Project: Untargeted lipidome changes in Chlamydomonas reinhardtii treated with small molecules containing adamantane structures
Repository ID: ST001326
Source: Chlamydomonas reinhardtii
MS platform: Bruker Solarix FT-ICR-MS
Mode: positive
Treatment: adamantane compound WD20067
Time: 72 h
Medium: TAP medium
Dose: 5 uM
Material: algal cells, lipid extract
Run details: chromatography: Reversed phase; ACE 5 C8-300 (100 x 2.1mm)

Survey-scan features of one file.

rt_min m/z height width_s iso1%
53.55 648.033 2.9e6 6 -
53.67 1936.308 6.0e6 15 -
53.70 1923.837 3.2e6 15 -
53.73 647.256 1.9e6 3 -
53.73 648.191 1.9e6 3 -
53.79 647.289 2.2e6 5 -
53.80 647.826 2.7e6 5 -
53.80 647.354 2.0e6 7 -
53.83 648.190 2.1e6 6 -
53.85 648.165 1.9e6 5 54
53.88 1928.015 4.5e6 7 -
53.88 1944.755 3.0e6 7 -
53.88 1923.875 2.9e6 7 -
53.91 1932.172 5.1e6 7 -
53.96 647.749 2.5e6 3 -
53.96 648.214 2.2e6 8 -
53.99 1932.116 5.3e6 4 -
54.00 648.277 2.4e6 3 -
54.01 1940.522 4.7e6 7 -
54.02 1936.290 5.9e6 4 -
54.02 1923.828 3.0e6 4 -
54.03 647.377 2.1e6 8 -
54.04 1944.740 2.9e6 5 -
54.05 767.369 1.9e6 5 -
54.06 1932.157 5.3e6 6 -
54.06 647.352 1.9e6 5 104
54.09 1927.998 4.3e6 6 -
54.09 1923.848 2.9e6 35 -
54.14 647.879 2.2e6 7 -
54.22 647.369 2.1e6 5 -
54.23 647.837 2.7e6 4 -
54.23 648.306 2.2e6 5 -
54.29 648.289 1.8e6 7 -
54.50 1932.161 5.3e6 53 -
54.54 1940.512 4.7e6 27 -
54.65 1928.014 4.3e6 76 -
54.67 647.760 2.7e6 6 -
54.72 1936.305 6.0e6 7 -
54.72 1923.836 3.0e6 7 -
54.79 647.773 2.9e6 8 -
